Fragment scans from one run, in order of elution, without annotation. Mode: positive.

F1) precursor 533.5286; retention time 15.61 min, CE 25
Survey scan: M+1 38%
533.5287 100
133.3762 1

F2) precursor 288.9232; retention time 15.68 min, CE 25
90.9776 100
220.9355 51

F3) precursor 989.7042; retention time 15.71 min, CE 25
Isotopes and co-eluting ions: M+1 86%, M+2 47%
88.1129 100
989.6988 81
164.9210 11
110.9327 9
801.2881 9
563.2657 8

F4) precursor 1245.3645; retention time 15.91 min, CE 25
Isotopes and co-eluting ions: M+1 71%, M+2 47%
1146.7870 100
1195.4730 93
110.9180 79
998.3353 79
496.2567 79
630.6345 73
168.0150 65

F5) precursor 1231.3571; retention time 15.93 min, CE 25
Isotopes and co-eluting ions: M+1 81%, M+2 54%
1200.2368 100
239.0951 97
1087.1864 87
76.8981 70

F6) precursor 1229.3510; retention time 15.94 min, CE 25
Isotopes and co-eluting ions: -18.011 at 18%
170.7925 100
226.8091 98
162.9924 89

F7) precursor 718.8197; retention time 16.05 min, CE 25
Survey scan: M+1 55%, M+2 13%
718.8192 100
79.8664 3
179.6955 1
79.8723 1

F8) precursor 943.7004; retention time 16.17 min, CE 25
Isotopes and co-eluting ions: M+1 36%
875.7133 100
88.1130 17
595.4723 6
573.4918 5
621.4892 5

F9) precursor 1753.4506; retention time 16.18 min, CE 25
900.7161 100
899.7128 89
875.7132 62
876.7162 46
901.7263 30
926.7324 18
925.7288 16
621.4894 7
571.4725 6
643.4711 6

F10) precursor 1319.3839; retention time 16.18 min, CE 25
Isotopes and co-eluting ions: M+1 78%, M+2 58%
144.8862 100
1279.7959 79
332.4088 73
1253.4199 67
240.8791 64
146.9828 62

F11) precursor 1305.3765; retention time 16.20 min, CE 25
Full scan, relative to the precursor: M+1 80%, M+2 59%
299.0630 100
659.8800 91
239.0962 91
110.9171 89
259.8603 79

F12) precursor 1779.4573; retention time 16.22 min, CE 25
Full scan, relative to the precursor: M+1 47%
925.7288 100
875.7131 40
926.7325 20
899.7131 13
901.7280 9
597.4886 8
876.7155 6
951.7441 6
669.4883 5
575.5055 4

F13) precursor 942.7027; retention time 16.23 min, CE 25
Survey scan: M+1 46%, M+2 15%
88.1130 100
942.7061 48
89.1162 12

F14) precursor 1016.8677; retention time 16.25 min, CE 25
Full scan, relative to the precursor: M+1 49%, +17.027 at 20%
88.1130 100

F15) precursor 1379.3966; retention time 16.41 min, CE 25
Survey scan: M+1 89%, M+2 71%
299.0605 100
355.0732 88
239.0948 74
952.5562 54
410.8402 49
179.9320 48
688.7980 47
144.8822 46
279.2373 45
130.1642 44

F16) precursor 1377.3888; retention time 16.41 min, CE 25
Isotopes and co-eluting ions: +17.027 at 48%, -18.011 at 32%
160.9826 100
170.7938 89
632.3129 88
291.1720 83
142.1338 76

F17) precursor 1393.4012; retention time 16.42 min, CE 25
1288.6305 100
231.4470 90
271.7729 85
115.3154 83
87.6426 82
110.9227 79

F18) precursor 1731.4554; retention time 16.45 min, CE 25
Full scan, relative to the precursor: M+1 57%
901.7289 100
851.7132 32
902.7322 16
927.7447 10
645.4885 6
875.7133 5
852.7162 5
575.5042 4
597.4874 4

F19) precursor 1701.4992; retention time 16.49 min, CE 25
575.5056 100
573.4902 71
601.5217 51
549.4903 29
599.5068 14
576.5098 12
547.4745 11
95.0865 9
574.4936 8
81.0709 8

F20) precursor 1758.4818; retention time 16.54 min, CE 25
903.7440 100
877.7288 85
928.7485 27
902.7324 27
927.7438 22
901.7292 21
878.7324 10
621.4883 9
623.5045 8
599.5052 8

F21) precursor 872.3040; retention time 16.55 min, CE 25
301.5471 100
587.6597 26
84.5563 24
625.3286 24
192.9675 22

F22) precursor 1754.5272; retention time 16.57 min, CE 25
599.5060 100
575.5056 75
601.5217 62
573.4905 33
577.5212 31
625.5214 22
603.5383 21
95.0865 20
81.0708 17
600.5105 14

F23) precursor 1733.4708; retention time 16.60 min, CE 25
877.7283 100
878.7318 20
903.7448 10
599.5045 6
621.4885 6
851.7136 6

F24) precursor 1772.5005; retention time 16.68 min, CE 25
929.7605 100
903.7444 66
891.7448 38
865.7286 36
930.7639 18
904.7479 13
647.5039 9
892.7467 7
866.7316 6
599.5044 5

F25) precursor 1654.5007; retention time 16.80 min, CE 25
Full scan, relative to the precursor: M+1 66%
549.4899 100
575.5055 80
577.5212 62
551.5058 30
523.4745 25
550.4928 12
576.5088 11
95.0864 9
601.5237 9
578.5234 9

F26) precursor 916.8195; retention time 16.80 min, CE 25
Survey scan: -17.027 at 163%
264.2696 100
586.5901 16
449.7131 12
633.8277 12
95.0868 11
750.5366 11
107.0081 11
92.9117 9

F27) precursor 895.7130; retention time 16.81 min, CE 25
895.7203 100
88.1131 17
301.5365 16
264.2675 8
160.6046 7
198.2934 6
86.2360 6

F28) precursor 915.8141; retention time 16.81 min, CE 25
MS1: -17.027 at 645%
83.0857 100
284.2898 97
95.0863 92
110.9248 84
95.0771 79

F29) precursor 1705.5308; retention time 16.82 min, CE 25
575.5054 100
577.5211 54
601.5214 43
551.5056 15
576.5092 14
549.4901 14
603.5372 9
578.5247 7
602.5248 6
95.0864 6

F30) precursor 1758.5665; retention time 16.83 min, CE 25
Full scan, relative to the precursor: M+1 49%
601.5215 100
603.5372 38
575.5059 35
577.5216 25
602.5254 10
95.0865 8
265.2537 6
81.0708 6
263.2381 5
109.1021 4

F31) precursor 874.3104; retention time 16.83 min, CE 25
575.5065 100
678.8380 60
306.8943 55
258.1190 54
378.7668 52

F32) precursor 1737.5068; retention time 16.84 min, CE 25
879.7435 100
880.7467 14
905.7597 7
623.5041 5
597.4881 5

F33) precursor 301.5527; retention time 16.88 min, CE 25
110.9200 100
235.0289 69
143.9016 69
258.0346 69

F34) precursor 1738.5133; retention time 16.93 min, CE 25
893.7599 100
867.7437 68
880.7471 30
879.7446 26
611.5042 12
906.7638 10
905.7597 8
589.5215 7
625.5203 5
603.5370 4

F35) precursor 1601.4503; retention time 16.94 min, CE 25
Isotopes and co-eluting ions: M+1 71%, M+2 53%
301.5307 100
529.1861 50
439.6982 45
1035.4647 44
885.8782 44
1425.6102 43
269.2585 42
152.8975 42
236.6133 40
465.7470 40

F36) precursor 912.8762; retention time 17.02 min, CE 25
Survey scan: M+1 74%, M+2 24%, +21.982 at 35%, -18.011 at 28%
264.2695 100
612.6108 31
262.2538 11
894.8668 10

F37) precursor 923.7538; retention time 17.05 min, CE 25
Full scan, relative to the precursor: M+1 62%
88.1130 100
923.7493 31
89.1163 17
577.5198 10
578.5252 8
650.5237 5

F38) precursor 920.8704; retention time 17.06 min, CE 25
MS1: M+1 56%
88.1130 100

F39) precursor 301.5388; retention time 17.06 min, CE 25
129.6450 100
190.2237 94
79.7907 94
87.6457 88
96.4231 87
169.4704 87

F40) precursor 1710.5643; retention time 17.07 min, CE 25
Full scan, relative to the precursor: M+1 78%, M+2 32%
577.5210 100
603.5366 35
551.5054 19
578.5243 14
265.2535 5
604.5403 5
95.0864 4

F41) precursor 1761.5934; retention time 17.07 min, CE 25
603.5363 100
577.5209 43
604.5395 11
265.2534 8
578.5245 4
95.0864 4

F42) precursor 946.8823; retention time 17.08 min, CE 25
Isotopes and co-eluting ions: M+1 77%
88.1130 100

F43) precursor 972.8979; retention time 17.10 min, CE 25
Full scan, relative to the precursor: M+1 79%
88.1130 100

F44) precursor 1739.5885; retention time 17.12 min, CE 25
578.5245 100
577.5209 75
604.5405 69
579.5282 57
603.5370 45
605.5445 42
580.5331 15
606.5499 12
265.2535 9
576.5093 8

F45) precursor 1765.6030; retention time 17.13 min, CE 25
604.5406 100
603.5366 78
605.5458 69
578.5249 65
577.5208 50
579.5287 35
606.5529 31
602.5258 18
630.5566 13
601.5214 12

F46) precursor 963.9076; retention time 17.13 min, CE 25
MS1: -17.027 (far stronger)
102.1286 100
103.1320 29

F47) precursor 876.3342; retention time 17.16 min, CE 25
577.5212 100
576.5076 39
603.5355 39
602.5222 26
575.5038 25
601.5199 18
578.5228 18
126.0732 10
480.8084 9
97.0127 9

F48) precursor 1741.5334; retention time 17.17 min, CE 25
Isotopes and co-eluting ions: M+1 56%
881.7595 100
933.7916 41
907.7756 25
882.7628 16
855.7444 10
599.5039 9
625.5202 7
934.7941 7
829.7299 5
577.5211 5

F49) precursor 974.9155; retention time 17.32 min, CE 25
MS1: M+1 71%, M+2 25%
88.1130 100

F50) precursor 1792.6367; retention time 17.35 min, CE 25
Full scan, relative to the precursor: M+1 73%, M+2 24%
605.5526 100
631.5684 56
603.5370 53
577.5212 42
606.5563 8
265.2536 8
579.5373 7
95.0864 7
632.5717 5
81.0708 5

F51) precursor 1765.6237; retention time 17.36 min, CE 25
605.5527 100
577.5214 51
603.5373 43
579.5370 39
631.5688 37
606.5562 10
265.2536 8
95.0865 7
551.5056 6
81.0708 6

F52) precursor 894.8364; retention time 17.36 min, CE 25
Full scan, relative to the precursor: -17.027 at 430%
88.1131 100
593.5414 52
579.5380 41
95.0865 36
521.0005 35
607.5583 34
81.0709 34
602.3641 31
80.8675 28
200.1654 27

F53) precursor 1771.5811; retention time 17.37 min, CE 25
909.7910 100
883.7756 64
935.8068 47
910.7949 14
857.7593 11
627.5354 9
884.7783 9
936.8101 7
605.5522 6
625.5197 4

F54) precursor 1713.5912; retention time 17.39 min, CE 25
579.5367 100
605.5530 46
577.5214 44
551.5055 34
580.5408 10
578.5253 6
95.0864 6
239.2378 5
606.5563 5

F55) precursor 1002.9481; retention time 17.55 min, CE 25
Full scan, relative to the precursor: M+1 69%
88.1130 100

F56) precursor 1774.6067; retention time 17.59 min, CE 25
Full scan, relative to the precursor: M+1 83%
911.8071 100
885.7914 65
607.5659 16
608.5716 16
579.5356 14
580.5402 13
609.5756 11
606.5568 9
581.5435 9
605.5532 7

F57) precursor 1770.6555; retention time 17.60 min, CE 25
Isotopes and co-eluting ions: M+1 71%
607.5682 100
579.5369 88
605.5531 60
633.5845 37
577.5215 36
608.5723 10
580.5403 8
95.0865 7
606.5567 6
97.1021 5

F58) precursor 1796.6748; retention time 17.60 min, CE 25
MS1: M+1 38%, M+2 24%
633.5843 100
579.5370 64
607.5684 52
603.5374 48
605.5531 29
577.5214 17
631.5688 13
634.5885 12
95.0864 9
580.5410 7

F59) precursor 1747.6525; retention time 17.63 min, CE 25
580.5405 100
579.5370 69
608.5724 55
581.5434 53
607.5688 37
609.5755 33
883.7726 29
882.7631 17
885.7918 16
582.5471 10

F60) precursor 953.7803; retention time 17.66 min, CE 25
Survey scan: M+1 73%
885.7914 100
88.1130 46
89.1163 9
601.5184 7
579.5375 6
629.5500 5

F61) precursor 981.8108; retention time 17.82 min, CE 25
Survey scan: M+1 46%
913.8226 100
88.1130 64
629.5508 13
89.1163 12
607.5698 9

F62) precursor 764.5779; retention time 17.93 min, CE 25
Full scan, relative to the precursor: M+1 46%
102.1286 100

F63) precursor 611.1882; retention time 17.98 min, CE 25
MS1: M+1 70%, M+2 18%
356.0718 100
355.0713 72
239.0959 32
285.0113 24
299.0625 23
300.0649 18
575.5076 18
240.0963 17
91.0582 13
286.0117 12

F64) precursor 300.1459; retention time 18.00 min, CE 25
300.1455 100
75.0343 2
89.0606 1
229.0212 1
133.0867 1
95.0865 1
265.2185 1
83.0861 1
109.1030 1
283.1797 1

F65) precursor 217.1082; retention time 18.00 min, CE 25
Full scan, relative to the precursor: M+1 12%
217.1071 100
155.0709 65
173.0816 64
111.0449 36
80.9488 30
143.0710 22
129.0557 12
90.9773 8
199.0966 8
101.0603 8

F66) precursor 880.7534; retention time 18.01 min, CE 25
579.5366 100
607.5679 57
880.7477 39
95.0864 8
606.5557 7
578.5245 7
580.5380 7
97.1021 5
109.1021 5
81.0709 5

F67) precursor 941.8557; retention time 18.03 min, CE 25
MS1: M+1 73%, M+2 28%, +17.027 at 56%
941.8547 100
883.7671 10
657.5799 7
881.7631 6
80.9490 5
635.6039 4
607.5696 3
629.5543 3
856.7442 2
600.2120 2

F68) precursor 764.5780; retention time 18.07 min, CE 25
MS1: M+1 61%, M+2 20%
102.1286 100

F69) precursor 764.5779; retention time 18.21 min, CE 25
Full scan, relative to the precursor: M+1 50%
102.1287 100

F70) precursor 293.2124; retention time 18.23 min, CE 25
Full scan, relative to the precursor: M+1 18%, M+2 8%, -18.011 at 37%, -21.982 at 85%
293.2112 100
275.2020 56
257.1902 13
95.0861 12
109.1020 11
81.0710 11
135.0814 11
179.1442 10
247.2061 8
123.0811 8

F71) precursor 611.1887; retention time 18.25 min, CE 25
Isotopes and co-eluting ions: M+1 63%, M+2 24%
356.0724 100
355.0714 61
239.0959 29
299.0632 20
240.0969 18
285.0101 17
300.0636 16
91.0585 15
575.5036 14
286.0114 11

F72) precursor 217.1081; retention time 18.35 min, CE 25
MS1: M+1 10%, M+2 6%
217.1069 100
155.0709 71
173.0816 63
111.0448 30
143.0710 21
80.9488 18
129.0549 10
199.0969 8
101.0606 7
89.0604 6

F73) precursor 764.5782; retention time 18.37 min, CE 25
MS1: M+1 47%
102.1286 100

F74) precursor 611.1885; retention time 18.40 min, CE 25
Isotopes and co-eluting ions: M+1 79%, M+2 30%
356.0718 100
355.0713 62
239.0956 27
299.0630 25
300.0642 19
240.0972 18
285.0118 18
575.5029 16
313.2751 14
286.0115 14

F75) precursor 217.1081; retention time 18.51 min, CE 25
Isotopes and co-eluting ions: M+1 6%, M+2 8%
217.1071 100
173.0816 77
155.0710 73
111.0448 38
143.0709 20
80.9488 16
129.0553 13
199.0969 11
101.0603 6
90.9771 5

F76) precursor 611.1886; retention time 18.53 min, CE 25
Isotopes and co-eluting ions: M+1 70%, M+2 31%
356.0713 100
355.0710 66
240.0967 23
239.0956 23
300.0629 19
299.0635 19
575.5037 18
91.0580 16
285.0094 16
167.0564 15

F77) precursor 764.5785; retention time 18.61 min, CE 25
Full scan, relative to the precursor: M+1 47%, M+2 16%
102.1286 100

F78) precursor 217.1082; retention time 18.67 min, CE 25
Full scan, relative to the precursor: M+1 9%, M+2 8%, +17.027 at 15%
217.1069 100
173.0816 72
155.0710 68
111.0448 34
143.0708 21
80.9488 15
129.0555 14
199.0957 11
147.1175 7
101.0601 7

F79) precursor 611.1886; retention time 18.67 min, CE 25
356.0716 100
355.0714 63
239.0952 24
285.0114 21
299.0630 20
575.5087 16
300.0635 16
240.0967 15
91.0582 13
286.0109 10

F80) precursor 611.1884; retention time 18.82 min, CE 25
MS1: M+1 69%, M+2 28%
356.0713 100
355.0710 66
239.0953 30
285.0117 23
300.0623 20
299.0627 19
575.5054 19
286.0101 17
240.0968 17
91.0581 15

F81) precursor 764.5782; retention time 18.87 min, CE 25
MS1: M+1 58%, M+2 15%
102.1286 100

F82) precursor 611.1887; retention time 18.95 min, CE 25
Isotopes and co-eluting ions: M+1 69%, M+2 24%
356.0719 100
355.0714 58
239.0955 26
299.0630 23
300.0641 17
575.5082 16
240.0970 16
285.0097 15
313.2755 13
286.0119 12

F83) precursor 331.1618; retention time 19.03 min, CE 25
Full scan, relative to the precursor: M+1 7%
102.1286 100

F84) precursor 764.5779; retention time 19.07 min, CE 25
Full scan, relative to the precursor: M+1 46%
102.1286 100
226.5719 5
301.5446 4

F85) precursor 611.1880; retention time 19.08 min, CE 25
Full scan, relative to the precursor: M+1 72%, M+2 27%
356.0719 100
355.0710 65
239.0959 28
299.0638 23
575.5070 18
300.0633 17
285.0095 15
240.0961 15
286.0117 14
91.0581 12

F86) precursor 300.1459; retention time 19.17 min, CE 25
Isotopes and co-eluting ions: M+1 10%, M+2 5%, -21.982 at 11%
300.1455 100
89.0604 2
283.1808 1
75.0343 1
264.2410 1
228.9679 1
75.0384 1
80.9486 1
110.9328 1
274.2809 1

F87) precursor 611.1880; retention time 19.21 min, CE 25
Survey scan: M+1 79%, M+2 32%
356.0720 100
355.0710 58
239.0963 28
299.0625 20
300.0624 18
575.5035 16
285.0104 16
240.0975 15
91.0584 14
286.0128 12

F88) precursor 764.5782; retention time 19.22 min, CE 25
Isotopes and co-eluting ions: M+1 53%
102.1286 100

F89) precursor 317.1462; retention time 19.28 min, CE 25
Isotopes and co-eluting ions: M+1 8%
102.1286 100
88.1130 16
226.8647 7

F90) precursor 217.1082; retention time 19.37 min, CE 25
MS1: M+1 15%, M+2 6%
217.1072 100
173.0816 66
155.0709 64
111.0449 32
143.0708 18
80.9488 16
129.0554 15
199.0968 8
101.0605 7
133.1016 6

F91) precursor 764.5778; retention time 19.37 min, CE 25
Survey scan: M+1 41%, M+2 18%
102.1286 100

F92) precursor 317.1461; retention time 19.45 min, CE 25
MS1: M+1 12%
102.1286 100
88.1130 15

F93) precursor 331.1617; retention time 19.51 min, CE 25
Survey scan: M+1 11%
102.1286 100

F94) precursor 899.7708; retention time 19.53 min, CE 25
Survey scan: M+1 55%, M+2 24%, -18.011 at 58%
899.7700 100
321.2411 10
643.5300 9
615.4981 7
99.9715 3
224.9311 1
579.5368 1
349.2729 1
99.9795 1
95.0864 1

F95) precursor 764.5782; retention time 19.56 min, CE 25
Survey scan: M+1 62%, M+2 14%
102.1286 100

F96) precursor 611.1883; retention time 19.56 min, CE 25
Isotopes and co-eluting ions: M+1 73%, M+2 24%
356.0718 100
355.0714 63
239.0956 23
285.0110 21
300.0632 19
575.5060 16
299.0629 16
240.0969 12
313.2756 11
91.0584 11

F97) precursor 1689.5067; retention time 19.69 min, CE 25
855.7444 100
881.7601 61
579.5351 32
551.5056 31
552.5087 25
580.5395 24
856.7487 21
829.7286 19
577.5214 15
882.7637 14

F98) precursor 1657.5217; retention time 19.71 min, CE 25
551.5056 100
577.5213 71
239.2384 6
579.5377 5

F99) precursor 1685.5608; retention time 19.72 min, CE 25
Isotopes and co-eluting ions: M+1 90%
551.5053 100
577.5211 79
579.5370 72
605.5532 33
239.2377 7
95.0864 6

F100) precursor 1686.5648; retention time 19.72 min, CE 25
551.5053 100
577.5212 76
579.5367 68
605.5531 33
552.5087 15
578.5247 12
580.5400 10
239.2379 7
95.0864 7
606.5555 6

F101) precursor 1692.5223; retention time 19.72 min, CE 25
857.7588 100
580.5403 18
579.5368 14
581.5432 14
552.5088 9
551.5053 8
601.5192 8
553.5119 7
884.7788 7
856.7484 7

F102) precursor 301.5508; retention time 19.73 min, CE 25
283.1689 100
187.1135 93
283.1337 84

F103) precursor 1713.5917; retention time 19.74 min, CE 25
579.5366 100
605.5528 46
577.5213 39
551.5055 33
580.5403 10
95.0864 5
606.5569 5
239.2379 4
578.5248 4

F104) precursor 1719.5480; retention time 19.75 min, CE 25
883.7753 100
857.7596 59
580.5403 49
579.5370 39
581.5434 25
884.7781 16
608.5721 14
552.5092 12
551.5056 11
858.7629 9

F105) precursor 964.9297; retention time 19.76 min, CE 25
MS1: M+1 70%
102.1286 100

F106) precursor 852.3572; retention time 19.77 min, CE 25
579.5380 100
578.5237 88
551.5071 58
552.5096 40
727.1776 39
577.5204 33

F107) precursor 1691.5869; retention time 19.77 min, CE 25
580.5405 100
579.5369 62
552.5090 60
581.5435 55
551.5051 41
553.5118 32
582.5480 14
855.7422 10
883.7737 7
95.0863 7

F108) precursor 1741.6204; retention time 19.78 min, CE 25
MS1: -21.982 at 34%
579.5369 100
605.5529 54
577.5207 37
607.5681 35
551.5070 7
95.0864 7
578.5275 5
580.5450 5
109.1018 4
83.0866 4

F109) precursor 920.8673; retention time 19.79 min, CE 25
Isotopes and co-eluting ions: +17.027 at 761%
619.5686 100
621.5844 63
605.5538 40
647.6002 35
88.1130 24
607.5699 21
95.0864 18
593.5537 18
577.5213 16
633.5859 15

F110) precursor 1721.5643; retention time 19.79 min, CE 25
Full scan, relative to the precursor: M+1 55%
885.7905 100
857.7595 97
886.7944 20
858.7635 19
601.5193 16
579.5370 11
629.5509 5
573.4874 4

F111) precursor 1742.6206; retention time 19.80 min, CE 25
579.5369 100
605.5532 54
607.5683 38
577.5213 34
580.5389 13
606.5560 8
551.5042 7
95.0864 6
608.5713 5
578.5227 4

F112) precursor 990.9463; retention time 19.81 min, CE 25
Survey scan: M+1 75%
102.1286 100
127.0732 8
85.1019 5

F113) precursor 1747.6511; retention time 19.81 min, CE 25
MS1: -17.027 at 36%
580.5403 100
883.7758 85
579.5370 78
608.5721 61
581.5435 55
885.7906 54
607.5687 40
609.5751 35
884.7791 21
911.8073 18

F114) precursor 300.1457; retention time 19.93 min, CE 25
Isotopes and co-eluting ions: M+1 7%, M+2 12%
300.1455 100
265.2162 2
89.0604 2
133.0863 2
80.9489 1
265.1837 1
106.0661 1
282.2479 1
283.2274 1
75.0344 1

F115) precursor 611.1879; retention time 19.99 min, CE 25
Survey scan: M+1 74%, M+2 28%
356.0719 100
355.0713 67
239.0958 27
299.0635 23
300.0621 19
240.0968 18
285.0100 18
575.5037 14
419.9980 13
91.0581 12

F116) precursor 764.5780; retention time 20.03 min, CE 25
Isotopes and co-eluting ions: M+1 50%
102.1286 100

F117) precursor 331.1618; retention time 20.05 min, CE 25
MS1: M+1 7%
102.1286 100

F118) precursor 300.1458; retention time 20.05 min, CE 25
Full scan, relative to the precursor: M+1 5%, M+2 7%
300.1454 100
89.0605 2
133.0866 2
75.0343 1
230.0221 1
80.9484 1
106.0661 1
81.0705 1
265.1806 1
75.0385 1

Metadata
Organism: Mus musculus
Instrument: Thermo Q Exactive Plus Orbitrap
Method: positive mode, reversed phase C18
Material: liver
Treatment: high-fat diet
Genotype: LBP overexpression knock-in (LBP KI/KI)
Time: 16 weeks
Sample: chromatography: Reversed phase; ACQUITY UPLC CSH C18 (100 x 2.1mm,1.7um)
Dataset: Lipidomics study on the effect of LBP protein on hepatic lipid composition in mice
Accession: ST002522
